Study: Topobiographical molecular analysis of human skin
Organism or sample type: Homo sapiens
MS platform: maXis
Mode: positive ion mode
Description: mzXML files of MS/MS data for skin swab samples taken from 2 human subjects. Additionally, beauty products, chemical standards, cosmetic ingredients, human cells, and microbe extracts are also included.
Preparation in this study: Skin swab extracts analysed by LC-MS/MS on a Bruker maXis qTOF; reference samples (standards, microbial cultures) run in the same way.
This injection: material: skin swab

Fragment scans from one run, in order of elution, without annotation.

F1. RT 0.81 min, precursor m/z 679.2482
│ m/z │ intensidad [%] │
│ 105.0340 │ 3.5 │
│ 123.0410 │ 3.5 │
│ 164.0847 │ 3.5 │
│ 200.0276 │ 3.3 │
│ 243.0874 │ 3.2 │
│ 279.1253 │ 3.5 │
│ 287.0396 │ 3.9 │
│ 335.8642 │ 3.9 │
│ 337.1033 │ 59.9 │
│ 338.1054 │ 13.4 │
│ 339.1268 │ 3.9 │
│ 357.3935 │ 3.5 │
│ 365.1341 │ 100.0 │
│ 366.1355 │ 32.7 │
│ 367.2429 │ 3.3 │
│ 387.0183 │ 3.3 │
│ 406.8979 │ 3.5 │
│ 442.9845 │ 3.5 │
│ 460.0385 │ 3.5 │
│ 480.0768 │ 3.5 │
│ 500.6936 │ 3.9 │
│ 658.2892 │ 4.0 │

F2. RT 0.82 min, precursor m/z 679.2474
│ m/z │ intensidad [%] │
│ 151.0258 │ 4.1 │
│ 217.9850 │ 3.4 │
│ 220.8948 │ 3.1 │
│ 333.1263 │ 3.4 │
│ 337.1035 │ 54.2 │
│ 338.1044 │ 11.1 │
│ 339.1151 │ 6.2 │
│ 359.9125 │ 3.6 │
│ 365.1337 │ 100.0 │
│ 366.1383 │ 30.3 │
│ 367.1345 │ 2.9 │
│ 461.0028 │ 4.9 │
│ 463.1055 │ 4.6 │
│ 470.1359 │ 3.1 │
│ 603.1245 │ 3.3 │
│ 634.6379 │ 3.9 │

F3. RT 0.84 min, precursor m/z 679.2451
│ m/z │ intensidad [%] │
│ 173.0357 │ 3.8 │
│ 187.0192 │ 4.0 │
│ 243.1042 │ 4.0 │
│ 270.0263 │ 4.2 │
│ 279.0024 │ 4.4 │
│ 287.8080 │ 3.8 │
│ 337.1037 │ 75.4 │
│ 338.1057 │ 18.6 │
│ 339.1221 │ 4.2 │
│ 344.0164 │ 4.8 │
│ 365.1329 │ 100.0 │
│ 365.2290 │ 3.6 │
│ 366.1352 │ 50.9 │
│ 367.1480 │ 4.0 │
│ 418.1233 │ 4.8 │
│ 505.1030 │ 4.8 │
│ 507.4740 │ 4.6 │
│ 543.2366 │ 4.0 │
│ 641.1202 │ 3.8 │
│ 646.2552 │ 5.0 │

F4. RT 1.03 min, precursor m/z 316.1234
│ m/z │ intensidad [%] │
│ 105.0316 │ 35.6 │
│ 106.0410 │ 4.6 │
│ 112.0529 │ 5.1 │
│ 117.0489 │ 5.3 │
│ 149.0587 │ 100.0 │
│ 150.0611 │ 23.4 │
│ 177.0878 │ 12.0 │
│ 178.0937 │ 4.4 │
│ 191.1336 │ 5.3 │
│ 192.9106 │ 5.1 │
│ 225.0719 │ 6.5 │
│ 229.0775 │ 5.1 │
│ 233.0775 │ 4.4 │
│ 287.0295 │ 5.3 │
│ 314.1634 │ 6.1 │

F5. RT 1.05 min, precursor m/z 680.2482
│ m/z │ intensidad [%] │
│ 130.0609 │ 3.9 │
│ 207.1019 │ 3.2 │
│ 240.0107 │ 4.0 │
│ 250.0597 │ 3.2 │
│ 261.0107 │ 3.7 │
│ 271.0073 │ 3.5 │
│ 282.0326 │ 3.4 │
│ 285.7240 │ 3.5 │
│ 317.1314 │ 3.9 │
│ 331.0284 │ 4.5 │
│ 337.1012 │ 76.6 │
│ 338.1032 │ 14.4 │
│ 339.1158 │ 4.2 │
│ 339.1478 │ 3.4 │
│ 365.1325 │ 100.0 │
│ 366.1349 │ 16.1 │
│ 367.1367 │ 14.4 │
│ 375.1308 │ 3.2 │
│ 399.1151 │ 4.0 │
│ 405.0912 │ 4.0 │
│ 419.9384 │ 3.2 │
│ 509.5229 │ 3.7 │

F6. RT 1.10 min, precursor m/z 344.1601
│ m/z │ intensidad [%] │
│ 105.0320 │ 46.2 │
│ 106.0361 │ 6.8 │
│ 141.0516 │ 3.9 │
│ 148.0065 │ 4.1 │
│ 157.0861 │ 4.5 │
│ 159.0659 │ 3.9 │
│ 163.0742 │ 100.0 │
│ 164.0779 │ 21.6 │
│ 191.9811 │ 5.3 │
│ 242.0138 │ 4.7 │
│ 278.0766 │ 5.3 │
│ 301.0195 │ 4.1 │
│ 309.2082 │ 5.3 │
│ 313.1995 │ 4.9 │
│ 321.0060 │ 4.3 │

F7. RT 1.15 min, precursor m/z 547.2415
│ m/z │ intensidad [%] │
│ 118.0633 │ 8.1 │
│ 144.0768 │ 5.7 │
│ 146.0572 │ 29.3 │
│ 170.0541 │ 6.2 │
│ 188.0686 │ 84.7 │
│ 189.0681 │ 18.5 │
│ 195.0288 │ 5.7 │
│ 205.0956 │ 100.0 │
│ 206.0976 │ 13.0 │
│ 207.1000 │ 9.1 │
│ 233.0774 │ 7.9 │
│ 318.9751 │ 6.4 │
│ 331.2201 │ 6.7 │
│ 337.1018 │ 43.1 │
│ 338.1048 │ 19.9 │
│ 366.1371 │ 11.3 │
│ 367.0649 │ 6.4 │
│ 413.1701 │ 6.9 │
│ 458.1001 │ 5.9 │
│ 503.0630 │ 5.9 │
│ 503.1566 │ 6.2 │
│ 509.4734 │ 6.2 │

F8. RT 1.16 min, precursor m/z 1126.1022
│ m/z │ intensidad [%] │
│ 115.0527 │ 14.6 │
│ 144.0799 │ 13.9 │
│ 146.0609 │ 15.6 │
│ 188.0691 │ 100.0 │
│ 189.0706 │ 7.8 │
│ 205.0956 │ 66.1 │
│ 206.0970 │ 19.3 │
│ 207.0618 │ 7.1 │
│ 238.9645 │ 8.5 │
│ 242.1591 │ 11.9 │
│ 246.1230 │ 7.8 │
│ 249.0541 │ 7.5 │
│ 365.1287 │ 11.5 │
│ 445.4609 │ 7.8 │
│ 489.0792 │ 7.1 │
│ 499.9863 │ 7.8 │
│ 724.0296 │ 7.1 │
│ 922.0093 │ 44.8 │
│ 923.0073 │ 11.9 │
│ 924.0356 │ 14.6 │
│ 928.8141 │ 8.1 │
│ 1058.5391 │ 8.1 │

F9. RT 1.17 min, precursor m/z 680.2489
│ m/z │ intensidad [%] │
│ 105.0340 │ 2.9 │
│ 188.0647 │ 2.1 │
│ 192.1408 │ 2.9 │
│ 223.9338 │ 2.1 │
│ 227.0716 │ 2.1 │
│ 243.0974 │ 2.1 │
│ 258.9429 │ 2.2 │
│ 267.0484 │ 2.2 │
│ 306.9712 │ 3.3 │
│ 326.9389 │ 2.2 │
│ 337.1024 │ 47.6 │
│ 337.8783 │ 2.1 │
│ 338.1063 │ 10.6 │
│ 348.1180 │ 2.1 │
│ 365.1320 │ 100.0 │
│ 366.1373 │ 26.6 │
│ 367.1333 │ 4.1 │
│ 369.1067 │ 2.4 │
│ 480.0983 │ 2.3 │
│ 556.0684 │ 2.1 │
│ 620.5389 │ 2.3 │

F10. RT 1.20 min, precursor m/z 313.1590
│ m/z │ intensidad [%] │
│ 105.0332 │ 54.8 │
│ 149.0589 │ 100.0 │
│ 150.0625 │ 16.7 │
│ 155.0865 │ 6.5 │
│ 157.0782 │ 6.2 │
│ 169.0625 │ 7.6 │
│ 190.9356 │ 7.9 │
│ 191.0730 │ 6.7 │
│ 195.1342 │ 7.0 │
│ 209.1094 │ 5.6 │
│ 211.1586 │ 7.0 │
│ 235.1442 │ 5.9 │
│ 253.1244 │ 6.5 │
│ 253.1687 │ 6.5 │
│ 255.1021 │ 6.2 │
│ 261.1454 │ 7.3 │
│ 267.0613 │ 5.9 │
│ 271.2560 │ 5.9 │
│ 283.0684 │ 7.3 │
│ 287.0427 │ 6.2 │
│ 293.0313 │ 6.7 │
│ 313.1590 │ 26.7 │

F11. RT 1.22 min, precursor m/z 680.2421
│ m/z │ intensidad [%] │
│ 105.0319 │ 4.7 │
│ 196.9603 │ 2.9 │
│ 224.0259 │ 2.9 │
│ 255.0734 │ 2.9 │
│ 299.9577 │ 3.9 │
│ 337.1031 │ 69.4 │
│ 338.1054 │ 21.7 │
│ 339.1075 │ 2.9 │
│ 365.1339 │ 100.0 │
│ 366.1347 │ 31.2 │
│ 367.1416 │ 7.3 │
│ 369.1065 │ 6.7 │
│ 384.9594 │ 3.4 │
│ 394.1889 │ 3.3 │
│ 399.0948 │ 2.9 │
│ 399.1623 │ 2.9 │
│ 402.9288 │ 3.7 │
│ 406.0117 │ 3.4 │
│ 491.9145 │ 2.9 │
│ 495.1166 │ 3.1 │
│ 545.6113 │ 4.0 │
│ 660.0394 │ 3.3 │

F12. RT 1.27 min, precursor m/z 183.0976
│ m/z │ intensidad [%] │
│ 94.0375 │ 4.2 │
│ 97.9694 │ 11.1 │
│ 99.0458 │ 4.8 │
│ 118.0425 │ 5.2 │
│ 123.0455 │ 4.8 │
│ 123.0782 │ 4.4 │
│ 125.0916 │ 4.8 │
│ 127.0650 │ 4.8 │
│ 136.0484 │ 4.4 │
│ 137.9636 │ 5.0 │
│ 141.9570 │ 19.2 │
│ 146.9392 │ 5.2 │
│ 149.0993 │ 4.4 │
│ 151.0355 │ 5.4 │
│ 159.9683 │ 10.2 │
│ 161.0554 │ 7.1 │
│ 163.1513 │ 5.2 │
│ 165.0914 │ 10.2 │
│ 170.0543 │ 4.6 │
│ 172.0511 │ 5.4 │
│ 181.0813 │ 8.4 │
│ 183.0979 │ 100.0 │

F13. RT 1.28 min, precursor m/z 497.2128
│ m/z │ intensidad [%] │
│ 169.0289 │ 8.1 │
│ 171.0251 │ 6.8 │
│ 179.0073 │ 8.4 │
│ 188.0701 │ 6.8 │
│ 203.0533 │ 6.5 │
│ 274.9589 │ 6.1 │
│ 285.1865 │ 8.1 │
│ 304.1146 │ 6.8 │
│ 320.9951 │ 7.4 │
│ 337.1040 │ 100.0 │
│ 338.1073 │ 40.6 │
│ 339.1090 │ 15.5 │
│ 340.9808 │ 7.4 │
│ 341.1277 │ 7.1 │
│ 343.1319 │ 8.1 │
│ 348.1477 │ 6.1 │
│ 365.1366 │ 52.2 │
│ 366.1459 │ 5.5 │
│ 367.1395 │ 6.1 │
│ 369.2278 │ 8.1 │
│ 374.0571 │ 6.1 │
│ 441.0949 │ 6.1 │

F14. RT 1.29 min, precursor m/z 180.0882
│ m/z │ intensidad [%] │
│ 95.0485 │ 20.3 │
│ 97.9684 │ 16.1 │
│ 111.9918 │ 19.5 │
│ 113.9656 │ 35.6 │
│ 116.9628 │ 16.1 │
│ 130.0246 │ 18.6 │
│ 137.9612 │ 16.9 │
│ 139.0117 │ 18.6 │
│ 141.9562 │ 33.1 │
│ 143.1032 │ 50.8 │
│ 155.0395 │ 16.1 │
│ 157.0985 │ 17.8 │
│ 159.9622 │ 19.5 │
│ 165.0856 │ 28.0 │
│ 170.0702 │ 21.2 │
│ 171.0803 │ 23.7 │
│ 178.0589 │ 16.9 │
│ 180.0902 │ 100.0 │

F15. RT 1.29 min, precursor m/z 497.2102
│ m/z │ intensidad [%] │
│ 124.9693 │ 4.0 │
│ 133.0412 │ 4.4 │
│ 177.0892 │ 4.2 │
│ 179.0392 │ 4.4 │
│ 183.1056 │ 4.0 │
│ 187.0300 │ 4.6 │
│ 204.0716 │ 4.9 │
│ 227.9863 │ 4.2 │
│ 320.0234 │ 4.0 │
│ 337.1037 │ 100.0 │
│ 337.1515 │ 7.1 │
│ 337.1770 │ 4.0 │
│ 338.1035 │ 14.9 │
│ 339.1058 │ 8.5 │
│ 343.2424 │ 4.0 │
│ 363.1671 │ 5.5 │
│ 365.1295 │ 14.6 │
│ 417.1074 │ 4.0 │
│ 420.2195 │ 4.0 │
│ 473.3093 │ 4.4 │
│ 479.3015 │ 5.1 │
│ 481.1445 │ 4.6 │

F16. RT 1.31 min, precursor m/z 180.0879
│ m/z │ intensidad [%] │
│ 97.9651 │ 17.0 │
│ 100.0356 │ 27.0 │
│ 118.0404 │ 20.0 │
│ 126.1054 │ 19.0 │
│ 127.0471 │ 19.0 │
│ 141.9566 │ 60.0 │
│ 143.1030 │ 63.0 │
│ 145.0344 │ 20.0 │
│ 145.0655 │ 23.0 │
│ 149.0605 │ 19.0 │
│ 155.0743 │ 26.0 │
│ 156.9765 │ 23.0 │
│ 161.0908 │ 20.0 │
│ 162.0815 │ 21.0 │
│ 163.1348 │ 22.0 │
│ 165.0872 │ 19.0 │
│ 171.0819 │ 80.0 │
│ 174.0441 │ 24.0 │
│ 178.0943 │ 33.0 │
│ 180.0903 │ 100.0 │

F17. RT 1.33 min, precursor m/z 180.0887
│ m/z │ intensidad [%] │
│ 97.9724 │ 24.7 │
│ 107.0486 │ 24.7 │
│ 108.9826 │ 24.7 │
│ 111.0103 │ 35.1 │
│ 114.9974 │ 31.2 │
│ 116.9564 │ 26.0 │
│ 125.0994 │ 54.5 │
│ 129.0223 │ 24.7 │
│ 139.0423 │ 28.6 │
│ 143.1053 │ 100.0 │
│ 158.0095 │ 36.4 │
│ 159.0810 │ 28.6 │
│ 159.9648 │ 27.3 │
│ 162.0815 │ 85.7 │
│ 162.9814 │ 28.6 │
│ 164.1128 │ 26.0 │
│ 165.0907 │ 61.0 │
│ 171.0835 │ 54.5 │
│ 172.0877 │ 62.4 │
│ 178.0723 │ 29.9 │
│ 178.0899 │ 37.7 │
│ 180.0887 │ 33.8 │

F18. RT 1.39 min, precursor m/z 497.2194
│ m/z │ intensidad [%] │
│ 126.9686 │ 4.0 │
│ 151.0331 │ 3.8 │
│ 183.1029 │ 3.8 │
│ 199.0643 │ 3.8 │
│ 335.1758 │ 4.0 │
│ 337.1028 │ 100.0 │
│ 338.1071 │ 27.3 │
│ 339.1051 │ 10.8 │
│ 353.0990 │ 4.4 │
│ 365.1373 │ 3.4 │
│ 385.2445 │ 4.4 │
│ 396.4898 │ 3.8 │
│ 419.1076 │ 4.6 │
│ 448.2767 │ 4.4 │
│ 471.2354 │ 4.6 │
│ 481.2840 │ 3.8 │

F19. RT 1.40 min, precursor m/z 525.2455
│ m/z │ intensidad [%] │
│ 125.0960 │ 6.4 │
│ 139.0352 │ 5.5 │
│ 200.1288 │ 6.1 │
│ 207.1362 │ 6.7 │
│ 217.0437 │ 7.2 │
│ 245.0699 │ 6.4 │
│ 259.0774 │ 5.8 │
│ 265.0638 │ 6.7 │
│ 313.0025 │ 5.5 │
│ 329.2510 │ 5.5 │
│ 337.1107 │ 15.4 │
│ 338.1167 │ 6.1 │
│ 344.9869 │ 6.4 │
│ 365.0831 │ 7.2 │
│ 365.1342 │ 100.0 │
│ 366.1324 │ 28.1 │
│ 367.1394 │ 9.3 │
│ 373.0427 │ 9.3 │
│ 384.1566 │ 5.8 │
│ 387.0534 │ 6.4 │
│ 401.1154 │ 8.1 │
│ 415.1365 │ 6.4 │

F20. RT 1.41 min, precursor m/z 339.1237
│ m/z │ intensidad [%] │
│ 105.0308 │ 3.6 │
│ 111.0135 │ 3.5 │
│ 131.0331 │ 3.0 │
│ 145.0775 │ 3.5 │
│ 153.0876 │ 3.2 │
│ 174.0886 │ 4.4 │
│ 175.1526 │ 4.1 │
│ 181.0882 │ 4.7 │
│ 183.1001 │ 11.7 │
│ 184.0970 │ 3.0 │
│ 206.0885 │ 7.4 │
│ 211.8960 │ 3.3 │
│ 248.0701 │ 3.3 │
│ 250.0813 │ 3.6 │
│ 257.0953 │ 4.7 │
│ 267.0647 │ 2.9 │
│ 285.0657 │ 2.9 │
│ 303.2312 │ 3.3 │
│ 323.2289 │ 3.0 │
│ 336.6954 │ 2.9 │
│ 337.1025 │ 100.0 │
│ 337.1977 │ 3.0 │

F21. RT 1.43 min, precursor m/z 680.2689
│ m/z │ intensidad [%] │
│ 123.0387 │ 5.0 │
│ 160.9924 │ 4.3 │
│ 219.0900 │ 6.0 │
│ 306.9747 │ 4.7 │
│ 331.1151 │ 4.1 │
│ 335.7839 │ 5.6 │
│ 337.1040 │ 48.1 │
│ 338.1050 │ 21.8 │
│ 365.1335 │ 100.0 │
│ 366.1370 │ 29.1 │
│ 367.1367 │ 6.9 │
│ 368.1437 │ 4.7 │
│ 383.0935 │ 5.2 │
│ 433.0894 │ 4.7 │
│ 470.0623 │ 4.1 │
│ 477.5099 │ 5.2 │
│ 484.9111 │ 4.3 │
│ 494.1309 │ 5.6 │
│ 519.0586 │ 5.0 │
│ 597.1868 │ 4.5 │
│ 634.0967 │ 4.3 │
│ 637.0640 │ 4.3 │

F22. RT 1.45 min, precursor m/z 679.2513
│ m/z │ intensidad [%] │
│ 135.0346 │ 4.8 │
│ 177.0945 │ 4.4 │
│ 197.0083 │ 3.6 │
│ 200.0698 │ 4.8 │
│ 213.1133 │ 4.6 │
│ 244.1153 │ 5.8 │
│ 261.1134 │ 3.8 │
│ 292.9883 │ 3.8 │
│ 335.2231 │ 4.4 │
│ 337.1021 │ 63.2 │
│ 338.1062 │ 17.9 │
│ 345.0533 │ 3.8 │
│ 355.0706 │ 3.8 │
│ 362.9474 │ 3.8 │
│ 364.9995 │ 4.4 │
│ 365.1336 │ 100.0 │
│ 366.1389 │ 13.9 │
│ 367.1366 │ 3.4 │
│ 468.0686 │ 4.2 │
│ 509.9895 │ 5.4 │
│ 549.0676 │ 4.8 │
│ 673.0671 │ 5.0 │

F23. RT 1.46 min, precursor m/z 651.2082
│ m/z │ intensidad [%] │
│ 269.0308 │ 3.2 │
│ 297.1309 │ 3.2 │
│ 298.9637 │ 3.2 │
│ 307.0898 │ 3.9 │
│ 337.1032 │ 100.0 │
│ 338.1053 │ 31.5 │
│ 339.1042 │ 11.2 │
│ 339.1366 │ 2.6 │
│ 346.0957 │ 4.0 │
│ 365.1401 │ 4.9 │
│ 366.1362 │ 4.0 │
│ 374.1457 │ 3.2 │
│ 406.0161 │ 3.1 │
│ 460.9472 │ 3.1 │
│ 471.0803 │ 3.4 │
│ 477.8751 │ 3.2 │
│ 479.2408 │ 3.2 │
│ 563.6331 │ 3.9 │
│ 570.4742 │ 3.7 │

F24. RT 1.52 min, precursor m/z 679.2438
│ m/z │ intensidad [%] │
│ 163.0727 │ 4.9 │
│ 215.0186 │ 5.6 │
│ 226.0782 │ 5.1 │
│ 237.0231 │ 4.9 │
│ 273.0798 │ 5.1 │
│ 305.9689 │ 4.9 │
│ 337.1033 │ 92.8 │
│ 338.1050 │ 19.7 │
│ 365.1352 │ 100.0 │
│ 366.1355 │ 30.0 │
│ 367.1474 │ 5.1 │
│ 367.2440 │ 6.4 │
│ 369.1248 │ 5.1 │
│ 391.0417 │ 4.9 │
│ 434.0831 │ 5.1 │
│ 461.8269 │ 7.2 │
│ 537.5197 │ 5.1 │
│ 541.3384 │ 5.9 │
│ 583.9536 │ 4.9 │

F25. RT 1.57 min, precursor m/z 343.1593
│ m/z │ intensidad [%] │
│ 91.0463 │ 6.2 │
│ 105.0316 │ 71.5 │
│ 106.0368 │ 5.4 │
│ 137.0567 │ 6.2 │
│ 163.0734 │ 100.0 │
│ 164.0789 │ 32.5 │
│ 165.0872 │ 4.8 │
│ 181.0480 │ 11.3 │
│ 181.0837 │ 7.0 │
│ 182.0553 │ 5.4 │
│ 183.0981 │ 10.8 │
│ 184.0955 │ 4.6 │
│ 185.1123 │ 3.8 │
│ 207.0390 │ 5.1 │
│ 221.0809 │ 5.4 │
│ 223.1343 │ 6.2 │
│ 242.0818 │ 5.4 │
│ 269.8858 │ 6.7 │
│ 269.9936 │ 5.9 │
│ 291.1637 │ 5.1 │
│ 318.0987 │ 6.2 │
│ 341.0894 │ 6.5 │

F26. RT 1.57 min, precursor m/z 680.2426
│ m/z │ intensidad [%] │
│ 163.0752 │ 4.8 │
│ 183.1326 │ 3.8 │
│ 197.0107 │ 5.8 │
│ 205.0755 │ 4.0 │
│ 234.0237 │ 4.0 │
│ 262.0621 │ 5.4 │
│ 262.1007 │ 5.0 │
│ 290.9771 │ 4.4 │
│ 316.0383 │ 4.4 │
│ 337.1036 │ 61.2 │
│ 338.1009 │ 18.6 │
│ 341.2306 │ 4.2 │
│ 365.0869 │ 3.8 │
│ 365.1336 │ 100.0 │
│ 366.1389 │ 24.6 │
│ 367.1410 │ 4.8 │
│ 411.4826 │ 3.8 │
│ 412.0272 │ 4.2 │
│ 434.0624 │ 4.0 │
│ 481.1127 │ 3.8 │
│ 596.5506 │ 5.2 │
│ 599.1514 │ 4.0 │

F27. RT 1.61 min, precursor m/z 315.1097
│ m/z │ intensidad [%] │
│ 101.0204 │ 4.6 │
│ 105.0318 │ 37.5 │
│ 106.0377 │ 5.8 │
│ 147.0213 │ 6.1 │
│ 149.0584 │ 100.0 │
│ 150.0613 │ 18.2 │
│ 151.0633 │ 5.8 │
│ 177.0869 │ 15.1 │
│ 205.0043 │ 4.9 │
│ 221.0692 │ 5.1 │
│ 254.0713 │ 5.8 │
│ 269.0406 │ 5.1 │
│ 269.0732 │ 4.9 │
│ 273.0634 │ 4.9 │
│ 311.0710 │ 4.6 │
│ 313.1587 │ 10.9 │

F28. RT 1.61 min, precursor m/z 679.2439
│ m/z │ intensidad [%] │
│ 150.9818 │ 3.5 │
│ 163.0676 │ 3.9 │
│ 266.0002 │ 4.4 │
│ 271.0499 │ 4.4 │
│ 336.0209 │ 3.9 │
│ 337.1040 │ 48.6 │
│ 338.1058 │ 9.5 │
│ 339.1020 │ 4.9 │
│ 348.2592 │ 3.7 │
│ 365.1334 │ 100.0 │
│ 366.1396 │ 28.8 │
│ 367.1311 │ 6.5 │
│ 375.0308 │ 3.4 │
│ 383.1248 │ 3.4 │
│ 499.1645 │ 3.5 │
│ 503.0677 │ 3.5 │
│ 677.5417 │ 3.7 │

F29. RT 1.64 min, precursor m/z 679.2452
│ m/z │ intensidad [%] │
│ 163.0727 │ 3.8 │
│ 243.1162 │ 3.8 │
│ 313.9037 │ 4.0 │
│ 337.1022 │ 72.1 │
│ 338.1043 │ 14.5 │
│ 339.1103 │ 8.9 │
│ 365.1341 │ 100.0 │
│ 366.1364 │ 36.2 │
│ 367.1388 │ 5.3 │
│ 368.1362 │ 3.8 │
│ 383.0966 │ 4.3 │
│ 413.1257 │ 4.9 │
│ 472.2245 │ 4.0 │
│ 498.3474 │ 3.6 │
│ 505.1746 │ 3.6 │
│ 522.4888 │ 4.5 │
│ 533.1266 │ 3.8 │
│ 573.5222 │ 3.6 │
│ 591.1412 │ 4.2 │
│ 637.3449 │ 2.5 │
│ 673.0313 │ 4.5 │

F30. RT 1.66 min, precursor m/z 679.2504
│ m/z │ intensidad [%] │
│ 223.0214 │ 3.6 │
│ 225.0689 │ 4.3 │
│ 234.9889 │ 3.6 │
│ 243.0975 │ 3.9 │
│ 251.0097 │ 3.8 │
│ 252.9348 │ 3.4 │
│ 264.0290 │ 4.3 │
│ 284.0696 │ 3.6 │
│ 336.9545 │ 3.9 │
│ 337.0238 │ 4.3 │
│ 337.1026 │ 56.0 │
│ 338.1062 │ 13.0 │
│ 339.2173 │ 3.6 │
│ 351.1069 │ 3.6 │
│ 365.1352 │ 100.0 │
│ 366.1339 │ 18.5 │
│ 373.1080 │ 3.8 │
│ 379.9752 │ 4.6 │
│ 383.0780 │ 3.8 │
│ 387.0144 │ 5.7 │
│ 505.9658 │ 3.9 │
│ 669.5748 │ 3.9 │
